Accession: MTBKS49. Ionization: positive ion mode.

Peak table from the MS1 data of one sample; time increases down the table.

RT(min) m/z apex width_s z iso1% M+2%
12.86 1032.592 5.5e1 6 - - -
12.87 804.442 1.6e2 5 - - -
12.87 787.477 1.5e2 27 - - -
12.87 868.417 1.4e2 9 - - -
12.87 663.376 1.1e2 19 - - -
12.87 765.365 1.1e2 11 - - -
12.87 860.439 9.9e1 5 - - -
12.87 764.377 9.8e1 4 - - -
12.87 949.534 9.3e1 8 - - -
12.87 897.402 9.2e1 21 - - -
12.87 948.519 8.0e1 5 - - -
12.87 913.383 7.1e1 3 - - -
12.87 811.344 6.2e1 5 - - -
12.87 546.355 6.2e1 6 - - -
12.87 874.924 6.1e1 12 1 68 -
12.87 703.386 5.9e1 8 - - -
12.87 762.315 5.5e1 2 - - -
12.87 744.305 5.4e1 7 - - -
12.88 689.388 2.1e2 12 1 49 53
12.88 655.273 2.0e2 2 - - -
12.88 625.431 1.8e2 17 - - -
12.88 854.509 1.6e2 20 - - -
12.88 836.450 1.4e2 26 - - -
12.88 447.259 1.4e2 17 - - -
12.88 732.386 1.2e2 26 - - -
12.88 820.461 1.1e2 10 - - -
12.88 561.368 1.0e2 5 - - -
12.88 544.357 8.5e1 10 - - -
12.88 966.529 6.9e1 7 - - -
12.88 1037.554 6.0e1 10 1 64 -
12.88 896.551 5.8e1 4 - - -
12.89 785.470 1.9e2 24 - - -
12.89 705.406 1.9e2 28 - - -
12.89 875.457 1.4e2 9 1 68 -
12.89 777.458 1.4e2 4 - - -
12.89 878.471 1.3e2 23 - - -
12.89 530.347 1.3e2 16 - - -
12.89 770.468 9.3e1 14 - - -
12.89 1024.535 8.8e1 9 - - -
12.89 780.373 8.0e1 14 - - -
12.89 629.392 7.6e1 7 - - -
12.89 693.380 7.3e1 10 - - -
12.89 487.326 7.2e1 24 - - -
12.89 555.356 6.0e1 24 - - -
12.90 623.412 1.6e2 11 1 42 -
12.90 786.464 1.2e2 7 - - -
12.90 531.338 1.1e2 27 - - -
12.90 617.410 8.1e1 21 1 61 -
12.90 908.447 7.7e1 4 - - -
12.90 1039.492 7.0e1 4 - - -
12.90 429.234 6.5e1 6 - - -
12.90 634.421 5.9e1 8 - - -
12.90 639.427 5.8e1 3 - - -
12.90 843.484 2.3e2 3 - - -
12.90 861.474 2.2e2 27 1 56 -
12.90 687.389 1.4e2 5 - - -
12.90 852.426 1.2e2 4 - - -
12.90 627.416 8.9e1 13 - - -
12.90 520.723 8.0e1 4 - - -
12.90 929.498 6.7e1 9 - - -
12.90 867.916 5.6e1 11 - - -
12.91 641.426 2.2e2 25 1 48 -
12.91 615.408 1.8e2 28 - - -
12.91 853.428 1.2e2 3 - - -
12.91 870.531 9.8e1 11 - - -
12.91 463.296 8.0e1 17 - - -
12.91 367.141 7.8e1 20 - - -
12.91 633.394 6.3e1 4 - - -
12.91 546.368 6.0e1 13 - - -
12.92 891.481 9.2e1 11 - - -
12.92 512.211 8.4e1 5 - - -
12.92 808.402 7.7e1 6 - - -
12.92 140.993 6.1e1 6 - - -
12.93 599.411 1.6e2 14 - - -
12.93 637.256 1.1e2 6 - - -
12.93 860.457 9.1e1 10 - - -
12.93 567.305 7.5e1 11 - - -
12.93 913.408 6.4e1 3 - - -
12.94 559.351 6.1e1 9 - - -
12.94 434.194 5.9e1 5 - - -
12.94 609.304 5.6e1 3 - - -
12.95 801.463 1.3e2 16 - - -
12.95 691.388 9.8e1 2 - - -
12.95 800.451 9.2e1 18 - - -
12.95 866.433 5.4e1 7 - - -
12.95 812.900 7.4e1 5 - - -
12.95 886.544 7.1e1 7 - - -
12.96 641.428 1.7e2 9 - - -
12.96 852.454 1.6e2 4 - - -
12.96 893.494 1.6e2 14 - - -
12.96 801.455 1.3e2 5 - - -
12.96 797.337 7.7e1 4 - - -
12.96 723.293 6.4e1 9 - - -
12.96 898.399 6.1e1 4 - - -
12.96 649.379 5.6e1 5 - - -
12.96 583.414 5.5e1 6 - - -
12.97 729.367 8.7e1 5 - - -
12.97 665.386 7.6e1 12 - - -
12.97 349.129 5.8e1 19 - - -
12.97 754.326 5.4e1 4 - - -
12.98 786.443 9.7e1 6 - - -
12.98 907.493 7.5e1 7 - - -
12.98 729.354 7.3e1 6 - - -
12.98 848.443 7.1e1 5 - - -
12.98 766.351 6.2e1 3 - - -
12.98 804.909 5.7e1 16 - - -
12.99 805.406 1.0e2 5 - - -
12.99 744.455 1.0e2 14 - - -
12.99 635.335 9.3e1 9 - - -
12.99 637.248 8.1e1 4 - - -
12.99 727.429 7.0e1 16 - - -
12.99 779.881 6.9e1 22 - - -
13.00 832.431 1.9e2 17 - - -
13.00 545.344 8.2e1 8 - - -
13.00 899.397 6.5e1 6 - - -
13.00 589.259 6.3e1 5 - - -
13.01 580.392 1.1e2 24 - - -
13.01 745.341 8.2e1 6 - - -
13.01 876.474 7.0e1 4 - - -
13.01 887.356 6.7e1 9 - - -
13.01 611.387 6.0e1 4 - - -
13.01 410.271 5.4e1 5 - - -
13.01 772.370 1.2e2 9 - - -
13.01 807.404 9.2e1 3 - - -
13.01 416.681 8.6e1 20 - - -
13.01 737.345 6.9e1 4 - - -
13.01 901.368 6.4e1 10 - - -
13.01 764.880 6.2e1 14 - - -
13.01 384.152 5.4e1 11 - - -
13.02 911.530 1.2e2 13 - - -
13.02 662.385 9.6e1 8 - - -
13.02 140.987 8.0e1 8 - - -
13.02 735.316 7.8e1 13 - - -
13.02 369.142 7.1e1 12 - - -
13.02 417.679 6.7e1 7 - - -
13.02 349.123 6.5e1 5 - - -
13.02 408.685 6.2e1 24 - - -
13.03 838.505 2.0e2 16 1 56 -
13.03 814.423 1.4e2 11 - - -
13.03 823.398 1.1e2 6 - - -
13.03 852.411 9.9e1 4 - - -
13.03 425.686 9.0e1 24 - - -
13.03 765.371 8.6e1 4 - - -
13.03 913.397 6.9e1 6 - - -
13.03 794.462 6.7e1 4 - - -
13.03 707.402 6.4e1 4 - - -
13.03 633.402 6.4e1 6 - - -
13.03 884.545 5.6e1 3 - - -
13.03 738.333 5.4e1 6 - - -
13.04 416.180 1.8e2 26 - - -
13.04 827.485 1.2e2 7 - - -
13.04 804.422 1.2e2 8 - - -
13.04 769.320 1.1e2 15 - - -
13.04 812.906 8.3e1 12 - - -
13.04 868.402 8.2e1 8 - - -
13.04 898.533 7.6e1 8 - - -
13.04 519.333 6.7e1 9 - - -
13.04 795.383 6.0e1 8 - - -
13.05 673.272 1.8e2 11 - - -
13.05 417.181 1.4e2 26 2 42 -
13.05 475.301 6.7e1 8 - - -
13.05 814.916 6.6e1 10 - - -
13.05 687.259 6.2e1 11 - - -
13.05 870.375 5.9e1 8 - - -
13.06 895.408 9.9e1 4 - - -
13.06 611.397 6.3e1 3 - - -
13.06 885.367 6.0e1 9 - - -
13.06 869.396 8.5e1 11 - - -
13.06 632.408 6.4e1 15 - - -
13.07 850.422 2.1e2 4 - - -
13.07 663.378 1.0e2 6 - - -
13.07 662.391 9.9e1 5 - - -
13.07 729.360 7.1e1 7 - - -
13.07 589.249 6.2e1 20 - - -
13.07 591.276 5.7e1 5 - - -
13.07 896.545 5.6e1 7 - - -
13.08 827.498 1.1e2 7 - - -
13.08 527.329 9.5e1 16 - - -
13.08 619.346 8.2e1 5 - - -
13.09 747.376 1.3e2 8 - - -
13.09 875.474 1.0e2 4 - - -
13.09 814.412 9.1e1 4 - - -
13.09 534.337 8.9e1 10 - - -
13.09 690.389 8.0e1 12 - - -
13.09 919.399 7.1e1 4 - - -
13.09 434.189 6.1e1 10 - - -
13.10 761.428 1.5e2 3 - - -
13.10 822.422 1.4e2 13 2 62 -
13.10 793.460 1.3e2 10 - - -
13.10 753.309 1.2e2 23 1 54 -
13.10 643.399 1.2e2 7 - - -
13.10 501.324 1.1e2 8 - - -
13.10 804.409 9.6e1 5 - - -
13.10 545.333 9.1e1 10 - - -
13.10 771.329 8.4e1 4 - - -
13.10 635.332 7.9e1 4 - - -
13.10 657.450 7.1e1 5 - - -
13.10 752.330 6.6e1 6 - - -
13.10 855.522 6.4e1 6 - - -
13.10 820.917 5.8e1 8 - - -
13.10 770.313 5.4e1 6 - - -
13.11 807.460 1.3e2 4 - - -
13.11 871.544 1.2e2 5 - - -
13.11 858.516 9.6e1 5 - - -
13.11 234.094 9.0e1 22 - - -
13.11 895.542 7.4e1 7 - - -
13.11 530.357 7.1e1 16 - - -
13.11 424.188 6.3e1 9 - - -
13.11 804.900 5.9e1 6 - - -
13.12 739.426 1.5e2 19 - - -
13.12 872.533 1.3e2 4 - - -
13.12 781.345 1.3e2 6 - - -
13.12 867.394 1.3e2 7 - - -
13.12 497.313 1.2e2 23 - - -
13.12 511.307 9.4e1 6 - - -
13.12 771.467 9.3e1 6 - - -
13.12 917.387 8.4e1 5 - - -
13.12 830.921 7.2e1 9 - - -
13.12 559.348 6.6e1 5 - - -
13.12 707.393 6.6e1 5 - - -
13.12 403.182 6.2e1 15 - - -
13.12 798.427 6.2e1 5 - - -
13.12 749.386 5.4e1 4 - - -
13.12 857.529 2.1e2 14 - - -
13.12 425.185 1.9e2 24 - - -
13.12 821.425 1.7e2 16 - - -
13.12 851.413 1.7e2 6 1 50 -
13.12 881.413 1.5e2 22 1 59 54
13.12 837.436 1.3e2 15 - - -
13.12 859.465 1.1e2 21 - - -
13.12 780.379 8.8e1 4 2 56 -
13.12 837.926 8.8e1 6 1 69 -
13.12 647.382 8.8e1 6 - - -
13.12 828.925 8.4e1 8 - - -
13.12 891.493 7.6e1 4 - - -
13.12 509.191 7.3e1 3 - - -
13.12 633.390 7.1e1 14 - - -
13.12 911.542 7.1e1 5 - - -
13.12 788.401 7.0e1 5 - - -
13.12 475.297 6.5e1 15 - - -
13.12 642.287 5.7e1 5 - - -
13.12 385.151 5.5e1 5 - - -
13.13 810.481 1.9e2 3 1 56 -
13.13 631.406 1.3e2 30 - - -
13.13 808.471 8.5e1 4 - - -
13.13 846.455 8.5e1 9 - - -
13.13 829.926 8.4e1 7 - - -
13.13 860.444 7.2e1 3 - - -
13.13 895.411 6.8e1 3 - - -
13.13 673.429 6.6e1 8 - - -
13.13 646.420 6.5e1 8 - - -
13.13 876.476 6.3e1 4 - - -
13.14 627.429 2.2e2 14 - - -
13.14 483.250 1.3e2 26 - - -
13.14 925.544 1.2e2 9 1 84 -
13.14 383.151 8.8e1 16 - - -
13.14 795.399 8.4e1 3 - - -
13.14 611.392 7.6e1 13 - - -
13.14 770.444 5.7e1 4 - - -
13.15 854.502 1.4e2 5 - - -
13.15 691.398 1.0e2 16 - - -
13.15 886.534 8.6e1 17 - - -
13.16 433.691 6.1e1 10 - - -
13.17 353.260 1.7e2 22 - - -
13.17 797.427 9.4e1 9 - - -
13.17 875.488 9.3e1 11 - - -
13.17 926.557 7.4e1 7 - - -
13.17 628.431 9.1e1 7 - - -
13.18 623.419 8.8e1 11 - - -
13.18 642.434 7.5e1 21 - - -
13.19 673.445 8.4e1 11 - - -
13.19 424.194 6.6e1 14 2 65 -
13.20 810.481 1.4e2 7 - - -
13.20 442.205 9.8e1 18 1 41 -
13.20 434.188 6.3e1 4 - - -
13.21 543.246 8.3e1 9 - - -
13.21 507.329 6.4e1 8 - - -
13.22 927.457 6.4e1 5 - - -
13.22 646.429 5.6e1 2 - - -
13.23 623.276 1.3e2 28 - - -
13.23 455.209 6.8e1 20 2 43 -
13.23 621.267 2.0e2 13 1 52 -
13.23 844.491 1.4e2 3 - - -
13.23 753.272 1.2e2 14 1 54 -
13.23 654.261 8.5e1 37 - - -
13.23 773.432 5.8e1 4 - - -
13.24 545.349 5.5e1 6 - - -
13.25 839.496 6.7e1 3 - - -
13.25 688.266 6.2e1 5 - - -
13.26 433.192 1.4e2 22 - - -
13.26 645.422 1.3e2 13 - - -
13.26 622.265 1.3e2 18 - - -
13.26 375.257 6.3e1 15 - - -
13.28 441.205 1.7e2 21 - - -
13.28 829.453 1.6e2 12 - - -
13.28 243.879 1.0e2 40 - - -
13.28 824.488 9.1e1 11 1 63 -
13.28 489.342 5.6e1 4 - - -
13.28 641.281 1.9e2 36 - - -
13.28 381.148 9.2e1 12 - - -
13.28 434.194 6.8e1 14 - - -
13.28 785.469 5.9e1 5 - - -
13.29 432.694 1.2e2 15 - - -
13.29 653.261 8.6e1 12 - - -
13.29 543.353 7.2e1 4 - - -
13.29 543.248 6.5e1 12 - - -
13.29 882.398 5.5e1 3 - - -
13.29 844.938 5.4e1 15 - - -
13.30 625.436 8.2e1 6 - - -
13.30 821.425 7.2e1 4 - - -
13.31 112.014 2.0e2 9 - - -
13.31 675.270 8.8e1 15 - - -
13.31 846.457 6.5e1 5 - - -
13.31 754.284 6.2e1 7 - - -
13.31 803.467 6.0e1 4 - - -
13.32 691.271 7.9e1 29 - - -
13.32 140.991 7.7e1 9 - - -
13.32 433.694 7.1e1 4 - - -
13.32 721.266 6.7e1 19 - - -
13.32 860.454 6.4e1 6 - - -
13.32 827.507 5.6e1 4 - - -
13.32 559.354 5.4e1 11 - - -
13.33 830.468 1.1e2 3 - - -
13.33 865.417 8.5e1 6 - - -
13.34 392.264 8.1e1 15 - - -
13.34 777.437 6.9e1 4 - - -
13.34 845.455 1.2e2 7 - - -
13.34 182.958 1.0e2 120 - - -
13.34 761.438 8.2e1 5 - - -
13.34 441.704 7.1e1 7 - - -
13.34 425.197 7.1e1 8 - - -
13.34 707.276 7.0e1 28 - - -
13.34 808.481 5.7e1 14 - - -
13.35 432.691 1.2e2 9 - - -
13.35 691.394 8.1e1 10 - - -
13.36 690.275 1.2e2 29 - - -
13.36 675.282 7.5e1 4 - - -
13.36 517.339 6.2e1 3 - - -
13.36 139.986 6.2e1 32 - - -
13.37 761.420 8.1e1 8 - - -
13.38 783.341 6.1e1 7 - - -
13.39 845.471 1.2e2 4 - - -
13.39 865.435 8.7e1 3 - - -
13.39 517.345 6.7e1 9 - - -
13.39 851.440 6.4e1 5 2 56 -
13.39 621.261 1.6e2 11 - - -
13.39 140.991 6.6e1 14 - - -
13.39 758.451 6.2e1 5 - - -
13.39 723.277 5.4e1 9 - - -
13.40 777.460 5.6e1 5 - - -
13.41 875.465 7.8e1 14 - - -
13.41 836.457 7.2e1 4 - - -
13.41 383.149 6.5e1 5 - - -
13.43 900.526 9.8e1 4 - - -
13.44 858.526 1.0e2 5 - - -
13.44 889.441 7.4e1 12 1 90 -
13.44 940.569 6.7e1 4 - - -
13.45 449.203 2.2e2 13 2 52 -
13.45 674.278 1.6e2 27 - - -
13.45 895.426 8.7e1 7 1 73 70
13.45 660.431 8.6e1 6 - - -
13.45 867.455 6.4e1 4 - - -
13.45 933.399 5.7e1 5 - - -
13.45 628.424 1.7e2 20 - - -
13.45 939.563 6.7e1 7 - - -
13.46 659.436 1.5e2 12 - - -
13.47 940.560 6.5e1 6 - - -
13.47 704.432 5.8e1 10 - - -
13.48 672.266 1.6e2 28 - - -
13.48 647.422 6.1e1 5 - - -
13.48 941.420 5.8e1 12 - - -
13.48 889.938 5.7e1 5 1 68 46
13.48 649.402 5.6e1 3 - - -
13.48 392.271 5.6e1 6 - - -
13.48 675.274 5.5e1 5 - - -
13.49 905.469 1.5e2 21 1 60 43
13.49 753.275 9.0e1 4 - - -
13.49 712.280 5.8e1 9 - - -
13.50 472.192 7.1e1 15 - - -
13.50 605.264 5.9e1 8 - - -
13.50 911.437 5.4e1 6 2 88 -
13.50 573.380 5.4e1 5 - - -
13.50 835.461 9.1e1 6 - - -
13.50 561.385 5.5e1 7 - - -
13.51 705.265 1.4e2 27 - - -
13.51 687.262 1.3e2 24 - - -
13.52 801.466 1.2e2 5 - - -
13.52 703.426 9.5e1 14 - - -
13.52 858.537 8.9e1 10 - - -
13.52 824.504 7.8e1 6 - - -
13.52 866.470 7.0e1 2 - - -
13.53 824.512 8.6e1 6 - - -
13.53 868.464 7.1e1 10 - - -
13.53 653.255 5.8e1 5 - - -
13.54 375.660 2.1e2 18 - - -
13.54 895.258 1.1e2 19 1 50 57
13.54 794.906 1.0e2 13 - - -
13.54 789.323 8.4e1 7 - - -
13.54 799.321 7.6e1 3 - - -
13.54 660.441 6.4e1 8 - - -
